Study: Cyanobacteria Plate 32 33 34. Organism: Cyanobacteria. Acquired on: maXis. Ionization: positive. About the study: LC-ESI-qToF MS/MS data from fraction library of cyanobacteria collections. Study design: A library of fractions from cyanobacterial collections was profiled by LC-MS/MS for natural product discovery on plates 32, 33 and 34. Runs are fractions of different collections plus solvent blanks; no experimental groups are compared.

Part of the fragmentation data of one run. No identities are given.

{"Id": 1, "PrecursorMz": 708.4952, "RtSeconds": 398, "mz_array": [109.106, 227.128, 228.125, 285.228, 307.230, 375.248, 390.209, 484.246, 653.768, 705.397, 705.546, 708.492], "intensity_array": [15, 18, 8, 7, 17, 12, 8, 8, 11, 10, 9, 100]}

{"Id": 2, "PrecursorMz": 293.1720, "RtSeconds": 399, "mz_array": [121.099, 135.118, 143.084, 145.103, 149.023, 175.147, 181.046, 187.146, 231.211, 245.226, 257.228, 275.234, 293.174], "intensity_array": [9, 5, 6, 10, 9, 6, 5, 9, 9, 6, 14, 11, 100]}

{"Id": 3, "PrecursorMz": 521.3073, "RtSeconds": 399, "mz_array": [119.085, 124.114, 183.063, 199.055, 254.101, 255.087, 276.226, 313.219, 390.336, 409.175, 481.327, 504.397, 519.325, 521.307], "intensity_array": [4, 3, 3, 3, 3, 3, 2, 3, 4, 4, 3, 4, 4, 100]}

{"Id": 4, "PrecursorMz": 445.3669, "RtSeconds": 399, "mz_array": [315.181, 410.352, 442.665, 443.333, 443.397], "intensity_array": [4, 7, 5, 100, 5]}

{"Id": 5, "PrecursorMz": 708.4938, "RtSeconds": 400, "mz_array": [107.083, 137.101, 315.230, 457.203, 704.517, 705.384, 708.495], "intensity_array": [6, 4, 7, 4, 4, 4, 100]}

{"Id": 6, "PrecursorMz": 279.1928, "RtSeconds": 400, "mz_array": [121.029, 149.023, 150.029, 151.072, 279.190], "intensity_array": [3, 100, 17, 7, 22]}

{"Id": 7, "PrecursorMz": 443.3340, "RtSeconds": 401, "mz_array": [121.102, 133.088, 147.082, 165.097, 209.116, 315.179, 316.179, 427.320, 441.310, 443.335], "intensity_array": [2, 2, 2, 3, 3, 3, 3, 3, 5, 100]}

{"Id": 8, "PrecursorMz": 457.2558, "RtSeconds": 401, "mz_array": [121.065, 133.089, 315.179, 317.187, 360.237, 441.323, 442.331, 457.256], "intensity_array": [6, 5, 19, 6, 6, 12, 14, 100]}

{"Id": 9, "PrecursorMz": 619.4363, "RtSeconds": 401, "mz_array": [188.053, 212.030, 288.927, 311.098, 315.229, 316.236, 357.105, 393.972, 451.129, 475.993, 479.125, 497.132, 540.010, 619.436], "intensity_array": [8, 6, 7, 10, 14, 6, 15, 6, 10, 6, 8, 27, 12, 100]}

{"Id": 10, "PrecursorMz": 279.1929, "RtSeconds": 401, "mz_array": [121.029, 149.023, 150.027, 186.110, 223.099, 279.192], "intensity_array": [9, 100, 11, 4, 4, 8]}

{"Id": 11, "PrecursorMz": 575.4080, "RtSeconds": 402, "mz_array": [121.060, 177.110, 233.190, 251.178, 301.137, 323.195, 339.210, 341.202, 471.326, 573.339, 573.471, 575.411], "intensity_array": [4, 9, 10, 7, 5, 11, 8, 6, 11, 5, 5, 100]}

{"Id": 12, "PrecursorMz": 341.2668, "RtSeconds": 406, "mz_array": [106.086, 121.070, 131.091, 283.263, 301.145, 326.301, 339.219, 341.266], "intensity_array": [43, 8, 5, 11, 5, 6, 10, 100]}

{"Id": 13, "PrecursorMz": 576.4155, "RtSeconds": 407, "mz_array": [241.086, 279.160, 297.240, 298.244, 299.244, 301.143, 574.399, 576.417], "intensity_array": [8, 7, 76, 21, 9, 19, 32, 100]}

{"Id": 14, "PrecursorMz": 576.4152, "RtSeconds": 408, "mz_array": [135.088, 297.240, 298.242, 325.214, 471.330, 574.403, 576.416], "intensity_array": [3, 45, 14, 4, 5, 8, 100]}

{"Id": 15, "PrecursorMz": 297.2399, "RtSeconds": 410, "mz_array": [295.225, 297.241], "intensity_array": [16, 100]}

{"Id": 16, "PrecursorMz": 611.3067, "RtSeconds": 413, "mz_array": [105.070, 133.085, 181.092, 311.255, 313.276, 315.275, 379.212, 410.226, 411.233, 597.460, 598.452, 609.391, 611.306], "intensity_array": [4, 3, 3, 3, 5, 3, 5, 6, 3, 9, 3, 8, 100]}

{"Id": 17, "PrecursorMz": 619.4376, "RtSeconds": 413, "mz_array": [245.934, 313.208, 313.274, 331.958, 393.965, 413.974, 415.977, 455.988, 476.000, 477.991, 540.003, 616.491, 617.422, 619.436], "intensity_array": [7, 5, 7, 5, 7, 5, 7, 15, 11, 12, 11, 6, 6, 100]}

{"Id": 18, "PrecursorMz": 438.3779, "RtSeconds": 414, "mz_array": [133.087, 151.089, 177.110, 221.188, 239.148, 240.151, 319.223, 421.353, 422.356, 423.353, 438.373], "intensity_array": [14, 5, 14, 13, 55, 7, 8, 100, 26, 7, 10]}

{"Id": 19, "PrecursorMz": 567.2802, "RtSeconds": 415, "mz_array": [142.160, 240.089, 311.254, 367.197, 371.228, 535.364, 553.433, 564.329, 565.340, 567.281], "intensity_array": [3, 2, 4, 4, 5, 3, 8, 3, 2, 100]}

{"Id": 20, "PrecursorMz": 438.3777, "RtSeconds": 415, "mz_array": [133.087, 177.113, 183.209, 221.187, 239.148, 240.154, 271.267, 315.294, 377.329, 421.263, 421.353, 422.354, 423.354, 438.376], "intensity_array": [17, 20, 9, 13, 62, 12, 10, 9, 8, 7, 100, 26, 6, 8]}

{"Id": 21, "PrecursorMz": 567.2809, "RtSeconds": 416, "mz_array": [105.071, 131.084, 135.082, 177.111, 221.133, 291.198, 301.136, 309.188, 366.198, 384.333, 553.432, 554.455, 565.327, 567.280], "intensity_array": [3, 2, 2, 4, 3, 2, 2, 2, 2, 2, 7, 1, 2, 100]}

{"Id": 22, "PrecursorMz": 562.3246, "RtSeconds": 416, "mz_array": [103.020, 145.068, 147.047, 148.057, 189.095, 191.069, 233.119, 235.098, 323.149, 365.199, 366.204, 367.197, 383.330, 562.325], "intensity_array": [10, 26, 55, 11, 27, 11, 12, 20, 22, 100, 33, 13, 19, 27]}

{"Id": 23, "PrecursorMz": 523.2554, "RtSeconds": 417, "mz_array": [101.041, 133.085, 135.080, 149.042, 223.077, 327.202, 372.321, 390.333, 436.235, 504.407, 509.403, 521.311, 521.348, 523.255], "intensity_array": [1, 1, 1, 1, 1, 1, 1, 1, 1, 1, 2, 2, 1, 100]}

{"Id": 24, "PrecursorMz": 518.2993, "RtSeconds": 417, "mz_array": [103.021, 145.068, 146.069, 147.047, 161.098, 189.094, 191.071, 221.085, 233.121, 234.120, 239.096, 321.173, 322.175, 483.267], "intensity_array": [5, 23, 6, 24, 5, 10, 8, 5, 20, 6, 13, 100, 18, 6]}

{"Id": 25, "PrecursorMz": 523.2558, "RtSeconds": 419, "mz_array": [321.172, 322.172, 323.175, 327.201, 509.405, 521.310, 521.345, 523.256], "intensity_array": [1, 1, 1, 1, 2, 1, 1, 100]}

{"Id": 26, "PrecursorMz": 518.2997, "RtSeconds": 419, "mz_array": [103.020, 145.069, 147.048, 161.099, 189.095, 191.075, 221.084, 233.119, 239.093, 265.112, 277.145, 279.133, 321.173, 322.175], "intensity_array": [11, 37, 29, 6, 14, 10, 6, 24, 9, 5, 5, 5, 100, 19]}

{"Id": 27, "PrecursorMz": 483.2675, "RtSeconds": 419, "mz_array": [105.071, 133.088, 141.051, 161.098, 177.110, 184.213, 189.122, 221.138, 271.263, 283.174, 465.376, 466.383, 481.345, 483.272], "intensity_array": [2, 7, 3, 3, 5, 4, 2, 3, 3, 6, 15, 9, 6, 100]}

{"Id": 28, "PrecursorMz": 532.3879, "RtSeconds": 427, "mz_array": [134.100, 172.097, 235.171, 530.446, 532.389], "intensity_array": [14, 21, 13, 9, 100]}

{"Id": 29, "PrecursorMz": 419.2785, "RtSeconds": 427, "mz_array": [141.053, 143.061, 145.102, 163.149, 183.209, 195.132, 239.150, 243.208, 261.224, 299.234, 419.278], "intensity_array": [100, 7, 6, 6, 7, 7, 16, 14, 15, 6, 91]}

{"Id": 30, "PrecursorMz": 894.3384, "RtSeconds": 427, "mz_array": [105.068, 342.067, 363.069, 459.273, 460.277, 461.277, 483.265, 486.135, 487.139, 519.113, 593.271, 594.274, 751.285, 894.338], "intensity_array": [9, 10, 25, 59, 22, 7, 6, 28, 17, 8, 15, 7, 12, 100]}

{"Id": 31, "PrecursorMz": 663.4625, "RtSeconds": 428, "mz_array": [329.283, 660.520, 663.464], "intensity_array": [3, 2, 100]}

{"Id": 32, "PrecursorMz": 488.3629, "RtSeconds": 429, "mz_array": [201.158, 305.158, 484.269, 485.277, 486.286, 488.364], "intensity_array": [3, 5, 4, 15, 6, 100]}

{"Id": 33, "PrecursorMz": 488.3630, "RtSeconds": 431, "mz_array": [172.093, 197.086, 305.158, 485.279, 485.333, 486.277, 486.386, 488.363], "intensity_array": [4, 5, 5, 8, 5, 16, 7, 100]}

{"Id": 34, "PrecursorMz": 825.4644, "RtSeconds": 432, "mz_array": [105.068, 171.062, 199.094, 215.086, 307.227, 459.277, 483.270, 491.256, 507.250, 508.253, 559.285, 822.493, 823.459, 825.465], "intensity_array": [7, 6, 5, 7, 10, 8, 6, 14, 13, 11, 11, 5, 28, 100]}

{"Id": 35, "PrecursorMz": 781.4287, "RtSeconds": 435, "mz_array": [135.078, 170.114, 185.095, 307.225, 311.193, 409.257, 621.424, 767.446, 777.481, 778.480, 779.436, 779.488, 779.534, 781.427], "intensity_array": [14, 8, 10, 17, 7, 33, 9, 7, 7, 8, 9, 8, 7, 100]}

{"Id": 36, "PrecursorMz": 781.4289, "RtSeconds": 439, "mz_array": [105.071, 134.066, 149.097, 171.120, 305.208, 307.224, 357.237, 409.253, 435.268, 621.410, 622.411, 623.422, 779.411, 781.428], "intensity_array": [10, 8, 11, 8, 9, 9, 9, 9, 13, 7, 7, 8, 10, 100]}

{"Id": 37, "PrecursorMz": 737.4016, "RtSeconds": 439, "mz_array": [105.068, 111.040, 156.073, 186.092, 199.092, 215.089, 218.073, 287.147, 303.138, 307.227, 315.189, 409.255, 435.270, 737.396], "intensity_array": [8, 10, 8, 9, 8, 9, 9, 8, 10, 13, 5, 9, 9, 100]}

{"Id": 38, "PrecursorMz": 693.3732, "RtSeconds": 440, "mz_array": [121.066, 127.034, 141.052, 142.058, 155.067, 165.089, 171.063, 243.118, 289.170, 311.263, 459.266, 691.355, 691.417, 693.376], "intensity_array": [6, 6, 5, 8, 13, 6, 14, 10, 5, 5, 8, 6, 7, 100]}

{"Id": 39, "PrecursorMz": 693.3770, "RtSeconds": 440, "mz_array": [105.070, 113.055, 134.091, 155.067, 171.063, 200.099, 232.091, 243.117, 259.115, 311.256, 409.257, 513.360, 690.430, 693.377], "intensity_array": [4, 4, 6, 9, 7, 5, 5, 8, 6, 7, 5, 4, 4, 100]}

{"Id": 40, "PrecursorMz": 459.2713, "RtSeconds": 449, "mz_array": [117.071, 131.082, 159.065, 303.240, 456.284, 457.251, 457.309, 457.349, 459.269], "intensity_array": [6, 4, 6, 4, 6, 16, 5, 4, 100]}

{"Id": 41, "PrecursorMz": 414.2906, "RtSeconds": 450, "mz_array": [121.100, 129.053, 135.114, 141.055, 142.057, 159.064, 219.211, 237.219, 311.258, 312.261, 313.265, 395.279, 396.282, 397.283], "intensity_array": [4, 4, 5, 33, 2, 8, 3, 11, 96, 24, 3, 100, 19, 4]}

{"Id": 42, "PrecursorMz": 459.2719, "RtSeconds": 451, "mz_array": [109.107, 141.058, 211.204, 227.129, 441.362, 457.251, 457.295, 457.343, 459.269], "intensity_array": [5, 8, 5, 5, 5, 29, 9, 6, 100]}

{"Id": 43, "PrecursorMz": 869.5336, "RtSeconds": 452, "mz_array": [435.272, 436.272, 437.285, 438.257, 439.268, 454.258, 457.252, 457.302, 458.253, 459.269, 460.273, 461.279, 867.415, 869.537], "intensity_array": [57, 19, 6, 12, 6, 12, 100, 13, 15, 93, 14, 9, 6, 12]}

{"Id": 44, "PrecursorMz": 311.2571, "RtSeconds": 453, "mz_array": [277.214, 278.231, 311.255], "intensity_array": [15, 12, 100]}

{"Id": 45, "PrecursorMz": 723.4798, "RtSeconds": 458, "mz_array": [123.115, 245.226, 246.230, 355.223, 356.226, 357.226, 373.236, 374.238, 374.302, 375.242, 375.307, 423.269, 721.502, 723.472], "intensity_array": [4, 6, 3, 62, 11, 4, 100, 25, 19, 3, 3, 5, 3, 3]}

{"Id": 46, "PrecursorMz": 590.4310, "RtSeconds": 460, "mz_array": [311.259, 375.302, 405.260, 459.301, 571.420, 590.431], "intensity_array": [12, 12, 12, 22, 16, 100]}

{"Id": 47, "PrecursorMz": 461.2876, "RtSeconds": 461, "mz_array": [131.085, 162.137, 171.116, 175.146, 201.161, 203.180, 269.225, 287.236, 305.251, 361.270, 459.270, 461.287], "intensity_array": [7, 5, 6, 10, 4, 6, 6, 10, 6, 11, 8, 100]}

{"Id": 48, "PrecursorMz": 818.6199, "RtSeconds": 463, "mz_array": [133.085, 137.059, 149.060, 211.111, 263.147, 307.230, 397.239, 485.293, 486.293, 624.425, 801.618, 802.588, 814.516, 818.618], "intensity_array": [13, 20, 50, 19, 16, 45, 17, 25, 16, 21, 18, 20, 36, 100]}

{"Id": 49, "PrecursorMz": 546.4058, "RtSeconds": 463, "mz_array": [142.157, 166.127, 172.095, 415.267, 416.274, 544.454, 546.403], "intensity_array": [47, 10, 9, 14, 11, 36, 100]}

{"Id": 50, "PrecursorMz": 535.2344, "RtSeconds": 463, "mz_array": [133.085, 281.243, 301.220, 407.181, 409.238, 422.201, 437.226, 463.260, 507.227, 509.262, 510.258, 532.352, 533.324, 535.231], "intensity_array": [39, 54, 30, 39, 32, 40, 26, 29, 32, 92, 37, 35, 29, 100]}

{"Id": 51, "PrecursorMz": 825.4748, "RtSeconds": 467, "mz_array": [307.228, 313.285, 357.202, 491.263, 491.313, 492.268, 543.289, 575.278, 608.446, 808.513, 822.439, 823.456, 823.577, 825.474], "intensity_array": [7, 6, 11, 16, 7, 6, 10, 8, 7, 7, 6, 16, 58, 100]}

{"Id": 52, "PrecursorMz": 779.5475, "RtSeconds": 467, "mz_array": [97.030, 151.078, 483.365, 775.449, 775.610, 776.460, 776.596, 777.392, 777.461, 779.546], "intensity_array": [4, 5, 4, 11, 8, 10, 5, 4, 13, 100]}

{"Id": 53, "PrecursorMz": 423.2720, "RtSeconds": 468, "mz_array": [141.056, 143.060, 245.228, 263.230, 384.290, 421.293, 423.272], "intensity_array": [4, 1, 1, 1, 1, 12, 100]}

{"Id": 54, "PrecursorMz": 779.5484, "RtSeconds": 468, "mz_array": [145.099, 225.113, 242.160, 262.191, 423.267, 775.449, 775.588, 776.454, 776.597, 777.456, 779.548], "intensity_array": [6, 3, 3, 3, 3, 9, 5, 5, 4, 8, 100]}

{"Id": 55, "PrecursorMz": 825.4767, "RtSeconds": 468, "mz_array": [357.200, 423.271, 424.274, 425.273, 476.174, 485.279, 491.264, 492.271, 524.248, 543.284, 575.279, 823.455, 823.579, 825.476], "intensity_array": [7, 100, 45, 8, 5, 6, 11, 6, 5, 5, 8, 10, 20, 41]}

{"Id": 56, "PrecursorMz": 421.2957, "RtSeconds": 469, "mz_array": [95.087, 141.054, 142.059, 263.237, 264.239, 299.257, 300.261, 318.313, 383.279, 384.285, 421.295], "intensity_array": [2, 41, 11, 4, 4, 2, 3, 2, 2, 3, 100]}

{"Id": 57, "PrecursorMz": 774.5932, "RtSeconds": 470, "mz_array": [224.114, 265.159, 423.268, 461.285, 462.296, 563.291, 673.344, 771.499, 772.019, 772.435, 774.591], "intensity_array": [9, 10, 8, 22, 13, 10, 7, 8, 8, 10, 100]}

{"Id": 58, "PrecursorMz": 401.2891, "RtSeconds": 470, "mz_array": [129.055, 141.054, 159.063, 296.294, 299.256, 300.264, 301.265, 325.207, 383.279, 384.283, 385.283, 386.314, 399.307], "intensity_array": [14, 30, 12, 17, 89, 19, 6, 8, 100, 35, 9, 6, 7]}

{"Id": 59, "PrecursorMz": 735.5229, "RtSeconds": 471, "mz_array": [135.117, 146.101, 193.105, 554.383, 731.427, 731.561, 732.429, 732.571, 733.433, 735.521], "intensity_array": [3, 4, 6, 5, 7, 5, 6, 5, 3, 100]}

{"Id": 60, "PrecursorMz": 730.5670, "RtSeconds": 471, "mz_array": [133.091, 149.060, 150.062, 151.064, 161.099, 163.113, 233.188, 234.192, 391.175, 553.373, 607.391, 726.467, 727.473, 730.566], "intensity_array": [16, 58, 15, 14, 13, 13, 14, 16, 16, 13, 17, 24, 29, 100]}
